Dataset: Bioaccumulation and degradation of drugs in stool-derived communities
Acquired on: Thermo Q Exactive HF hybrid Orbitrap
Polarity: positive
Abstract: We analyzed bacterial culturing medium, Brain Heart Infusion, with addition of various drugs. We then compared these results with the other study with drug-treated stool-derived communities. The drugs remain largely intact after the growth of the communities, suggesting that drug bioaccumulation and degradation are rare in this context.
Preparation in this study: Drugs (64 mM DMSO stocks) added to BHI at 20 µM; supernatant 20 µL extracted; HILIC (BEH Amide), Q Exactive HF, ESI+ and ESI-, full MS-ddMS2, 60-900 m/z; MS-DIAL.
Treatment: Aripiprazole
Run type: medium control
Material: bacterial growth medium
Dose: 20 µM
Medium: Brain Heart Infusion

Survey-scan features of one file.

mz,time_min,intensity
111.0205,0.74,8.8e5
342.0748,0.74,8.6e5
227.0113,0.74,6.5e5
132.0657,0.74,6.1e5
191.1391,0.74,5.3e5
296.0693,0.74,4.6e5
333.0568,0.74,4.1e5
414.1323,0.74,4.0e5
266.1501,0.74,3.4e5
194.0812,0.75,4.5e5
174.0761,0.76,2.0e6
241.1700,0.76,1.5e6
370.2338,0.76,1.4e6
213.1023,0.76,1.1e6
301.0483,0.76,8.3e5
282.1448,0.76,6.8e5
163.0866,0.76,5.3e5
122.0602,0.76,5.3e5
547.2796,0.76,4.9e5
395.2286,0.76,3.7e5
156.0656,0.76,3.8e6
317.0302,0.76,9.6e5
237.1234,0.76,8.2e5
439.1326,0.76,7.0e5
196.0581,0.76,6.6e5
89.5071,0.76,6.1e5
125.0792,0.76,3.7e5
387.2025,0.77,3.9e5
223.9884,0.78,7.7e5
224.0117,0.78,7.2e5
109.0226,0.78,4.2e5
143.9591,0.78,4.0e5
226.0122,0.78,3.9e5
111.0555,0.78,3.5e5
345.0791,0.78,3.4e5
184.9856,0.78,3.6e6
159.9692,0.78,2.2e6
291.1550,0.78,2.0e6
159.1129,0.78,1.5e6
266.1654,0.78,1.4e6
139.9880,0.78,1.3e6
261.1446,0.78,1.2e6
511.2556,0.78,1.2e6
247.1073,0.78,1.0e6
200.9958,0.78,9.9e5
296.1354,0.78,9.8e5
291.1343,0.78,8.3e5
359.2655,0.78,8.2e5
103.1314,0.78,7.3e5
358.0569,0.78,6.9e5
288.1344,0.78,6.9e5
206.1734,0.78,6.1e5
140.9958,0.78,6.0e5
227.1543,0.79,3.9e6
158.0813,0.79,2.3e6
252.1232,0.79,9.1e5
184.0969,0.80,6.1e5
269.1134,0.80,5.2e5
246.1337,0.80,4.9e5
368.2182,0.80,3.3e5
205.1701,0.80,4.2e6
138.9954,0.80,3.0e6
176.0918,0.80,2.4e6
118.0653,0.80,1.5e6
186.9810,0.80,1.5e6
328.9155,0.80,1.4e6
180.1020,0.80,1.1e6
235.1078,0.80,6.6e5
130.1592,0.80,6.3e5
473.1167,0.80,4.2e5
236.0531,0.80,3.9e5
339.1553,0.80,3.6e5
257.1497,0.81,2.2e6
113.9639,0.81,2.1e6
130.0864,0.81,2.0e6
180.9899,0.81,1.9e6
336.1896,0.81,1.3e6
321.0696,0.81,1.1e6
97.9691,0.81,1.1e6
238.1074,0.81,1.1e6
211.1265,0.81,9.3e5
255.1340,0.81,9.0e5
210.1126,0.81,8.3e5
194.1038,0.81,7.5e5
327.1553,0.81,7.0e5
70.0656,0.81,6.8e5
425.9728,0.81,5.7e5
284.1971,0.81,5.4e5
335.0328,0.81,5.3e5
280.1811,0.81,5.1e5
455.2868,0.81,4.7e5
171.1129,0.81,4.7e5
283.1654,0.81,4.5e5
270.0173,0.81,4.3e5
319.1402,0.81,4.2e5
123.0476,0.81,3.6e5
167.1544,0.81,3.4e5
110.0652,0.82,2.4e6
166.1421,0.82,2.2e6
197.0923,0.82,1.6e6
168.1133,0.82,1.5e6
441.2709,0.82,1.3e6
280.0430,0.82,8.9e5
234.1337,0.82,8.1e5
123.0967,0.82,4.4e5
178.0864,0.82,3.5e5
437.1169,0.82,1.4e6
423.1032,0.82,1.1e6
493.2659,0.82,9.1e5
279.1334,0.82,6.7e5
267.1325,0.82,4.5e5
396.2130,0.82,3.8e5
478.1437,0.82,3.7e5
464.1284,0.83,4.5e5
536.1056,0.83,4.0e5
303.1552,0.83,3.6e5
344.2182,0.84,2.5e6
245.1498,0.84,1.8e6
271.1654,0.84,1.3e6
129.0660,0.84,9.1e5
366.2003,0.84,4.7e5
200.0856,0.84,4.2e5
252.1345,0.84,3.6e5
192.0690,0.85,1.2e6
277.1396,0.85,1.2e6
113.0348,0.85,1.1e6
328.1769,0.85,5.9e5
294.0537,0.85,4.7e5
153.1023,0.85,4.6e5
249.0058,0.85,3.7e5
268.1293,0.85,3.7e5
253.1535,0.85,3.6e5
132.0657,0.85,3.5e5
326.0435,0.85,1.1e6
192.0768,0.85,7.6e5
95.0608,0.85,5.0e5
299.0327,0.86,1.6e6
116.1436,0.86,1.5e6
340.0594,0.86,9.1e5
143.0816,0.86,7.8e5
255.1705,0.86,7.2e5
197.1109,0.87,2.3e6
480.1550,0.87,8.6e5
280.0377,0.87,7.0e5
187.1078,0.87,5.6e5
252.0844,0.87,4.5e5
239.1026,0.87,3.4e5
115.0868,0.87,1.6e6
285.0169,0.87,1.4e6
398.0219,0.87,1.0e6
466.1405,0.87,1.0e6
509.1811,0.87,9.7e5
110.5221,0.87,4.6e5
305.1132,0.87,4.6e5
179.0792,0.87,4.1e5
284.1007,0.88,5.5e5
298.0816,0.88,5.0e5
266.0903,0.89,7.9e5
337.1396,0.89,5.6e5
268.1657,0.89,1.4e6
252.1496,0.89,1.3e6
477.2438,0.89,9.7e5
223.1805,0.89,6.5e5
214.1267,0.89,6.2e5
481.1387,0.89,5.4e5
323.0802,0.90,1.7e6
172.0969,0.90,1.3e6
328.0592,0.90,1.1e6
245.0956,0.90,1.0e6
455.2617,0.90,1.0e6
209.1286,0.90,8.0e5
254.1501,0.90,7.1e5
179.0452,0.90,3.7e5
579.1431,0.90,3.7e5
270.1814,0.90,3.6e5
141.0660,0.90,3.4e5
99.0556,0.91,2.7e6
152.0707,0.91,1.0e6
74.5233,0.91,1.0e6
233.1033,0.91,7.9e5
113.1076,0.91,7.2e5
74.5247,0.91,6.5e5
241.1185,0.91,5.1e5
594.1431,0.91,4.5e5
171.0765,0.91,4.3e5
288.1919,0.91,3.6e5
136.0619,0.91,4.3e6
524.1806,0.91,1.1e6
141.1023,0.91,8.7e5
127.0504,0.91,6.6e5
369.0859,0.91,5.7e5
268.1182,0.91,5.2e5
170.0813,0.92,2.2e6
257.1649,0.92,1.5e6
470.2615,0.92,1.4e6
539.2396,0.92,8.9e5
177.1387,0.92,8.8e5
491.2591,0.92,6.3e5
469.2775,0.92,5.4e5
114.0552,0.93,3.8e6
243.1486,0.93,3.8e6
155.1180,0.93,3.9e5
323.1271,0.93,3.8e5
523.1963,0.93,3.3e5
131.0816,0.93,2.0e6
274.1186,0.93,7.8e5
228.1236,0.93,5.9e5
183.0952,0.94,3.2e6
338.0799,0.94,2.8e6
249.1346,0.94,9.9e5
105.0702,0.94,7.9e5
379.1063,0.94,7.4e5
154.1591,0.94,6.2e5
539.1797,0.94,5.1e5
193.0879,0.94,4.0e5
160.9645,0.94,3.9e5
209.1180,0.94,3.8e5
467.2867,0.94,3.7e5
205.0902,0.94,3.5e5
210.1144,0.95,1.2e6
215.0698,0.95,8.7e5
249.1445,0.95,3.5e5
282.1197,0.95,2.2e6
209.1649,0.95,1.6e6
201.9910,0.95,1.1e6
538.1963,0.95,6.2e5
168.0656,0.95,5.3e5
487.2587,0.95,5.0e5
266.0517,0.95,4.9e5
261.1270,0.96,3.7e6
204.0868,0.96,3.6e6
294.1183,0.96,3.1e6
238.1187,0.96,9.8e5
199.0870,0.96,6.9e5
516.1641,0.96,5.7e5
216.0768,0.96,3.6e5
116.0708,0.97,3.3e6
238.1338,0.97,1.7e6
163.0866,0.97,7.1e5
342.0749,0.97,6.5e5
144.0808,0.97,5.5e5
326.0435,0.97,4.9e5
337.0959,0.97,4.0e5
432.1853,0.97,3.8e5
182.0812,0.97,2.5e6
202.1075,0.97,8.2e5
501.1645,0.97,4.3e5
280.0379,0.97,4.0e5
469.2272,0.97,3.4e5
204.1232,0.98,3.9e6
226.0686,0.98,2.0e6
258.0739,0.98,7.2e5
285.0169,0.98,6.8e5
265.0006,0.98,5.2e5
162.0761,0.98,4.4e5
175.1230,0.98,4.4e5
483.2426,0.98,4.4e5
198.1319,0.98,3.4e5
315.0639,0.99,1.1e6
129.0660,0.99,8.2e5
192.0879,0.99,7.7e5
515.1801,0.99,6.6e5
200.1394,0.99,4.5e5
164.0706,0.99,4.0e5
493.1482,0.99,3.8e5
190.1074,1.00,2.8e6
151.0424,1.00,8.4e5
133.0319,1.00,7.4e5
100.0396,1.00,4.4e5
280.1059,1.01,1.9e6
205.0643,1.01,9.5e5
223.1442,1.01,7.4e5
283.1088,1.01,6.9e5
146.0812,1.01,5.6e5
270.0949,1.01,4.8e5
449.2165,1.01,4.3e5
313.1760,1.01,3.8e5
197.1285,1.01,2.7e6
257.1497,1.01,2.2e6
140.0707,1.01,2.2e6
287.2078,1.01,2.1e6
433.2423,1.01,2.1e6
505.2747,1.01,1.2e6
449.2372,1.01,1.2e6
200.0918,1.01,1.1e6
144.1020,1.01,8.9e5
249.1235,1.01,8.4e5
60.5368,1.01,8.1e5
371.0538,1.01,7.9e5
291.9938,1.01,6.8e5
233.0591,1.01,5.5e5
273.0168,1.01,4.7e5
397.2447,1.01,4.2e5
200.1053,1.01,3.6e5
362.1924,1.01,3.4e5
213.9798,1.02,3.4e6
357.0381,1.02,2.0e6
154.9903,1.02,1.8e6
300.1919,1.02,1.5e6
398.0649,1.02,1.5e6
85.0401,1.02,1.3e6
414.0960,1.02,1.2e6
269.1496,1.02,7.4e5
174.0762,1.02,6.2e5
265.1178,1.02,5.9e5
289.1759,1.02,5.6e5
485.2766,1.02,5.6e5
60.5378,1.02,5.3e5
164.0741,1.02,5.1e5
173.0922,1.02,4.9e5
414.1942,1.02,4.8e5
296.1602,1.02,3.5e5
356.2182,1.03,3.3e6
129.1024,1.03,2.2e6
352.1844,1.03,1.2e6
231.9903,1.03,8.9e5
413.1120,1.03,7.2e5
483.2928,1.03,5.8e5
144.0656,1.03,5.6e5
217.1183,1.03,5.6e5
455.1227,1.03,5.6e5
373.2447,1.03,5.3e5
470.1700,1.03,5.1e5
250.9672,1.03,3.5e5
345.0382,1.03,5.0e5
223.1078,1.03,4.6e5
253.0110,1.03,3.6e5
255.0064,1.04,4.7e6
215.1391,1.04,4.0e6
331.2061,1.04,1.7e6
231.1339,1.04,1.4e6
298.1163,1.04,9.8e5
165.1023,1.04,5.9e5
107.0607,1.04,5.8e5
434.2455,1.04,5.7e5
378.2010,1.04,4.9e5
154.0499,1.04,4.5e5
169.0795,1.05,2.6e6
245.1497,1.05,1.5e6
265.1911,1.05,1.1e6
184.0962,1.05,9.0e5
386.0646,1.05,8.5e5
357.2219,1.05,7.6e5
212.1282,1.05,6.7e5
276.1920,1.05,4.5e5
243.1130,1.05,4.4e5
401.2758,1.05,4.0e5
258.1532,1.05,3.7e5
456.3180,1.05,1.3e6
224.1183,1.05,1.0e6
228.0867,1.05,5.7e5
144.1384,1.05,5.2e5
113.0357,1.06,3.4e5
112.0396,1.07,2.4e6
112.5389,1.07,1.4e6
259.1077,1.07,1.1e6
139.0503,1.07,9.2e5
107.0706,1.07,8.2e5
449.9833,1.07,4.7e5
375.2605,1.07,4.7e5
299.1604,1.07,3.9e5
217.1336,1.07,3.8e5
372.0645,1.07,3.7e5
197.0923,1.08,3.5e6
112.0371,1.08,3.2e6
277.1184,1.08,2.1e6
112.5364,1.08,2.0e6
450.1156,1.08,1.2e6
450.1229,1.08,8.1e5
112.2882,1.08,5.6e5
112.2905,1.08,5.6e5
323.0518,1.08,5.5e5
465.1074,1.08,5.3e5
112.7873,1.08,4.7e5
445.5095,1.08,4.6e5
472.3133,1.08,4.3e5
450.8255,1.08,4.2e5
112.7896,1.08,3.6e5
390.2025,1.08,3.5e5
146.1176,1.08,2.2e6
522.1642,1.08,6.7e5
450.3324,1.08,4.2e5
106.0502,1.08,3.9e5
205.0973,1.08,3.9e5
112.2868,1.08,3.7e5
453.1982,1.10,3.0e6
440.2145,1.10,1.3e6
249.0847,1.10,1.1e6
363.0751,1.10,9.4e5
128.1072,1.10,9.0e5
345.1659,1.10,7.3e5
236.1009,1.10,5.8e5
281.0224,1.10,3.9e5
268.0728,1.10,3.6e5
246.0909,1.10,4.2e6
322.0486,1.10,3.8e6
507.1178,1.10,1.3e6
229.0643,1.10,7.2e5
214.1077,1.10,5.2e5
222.0795,1.10,5.2e5
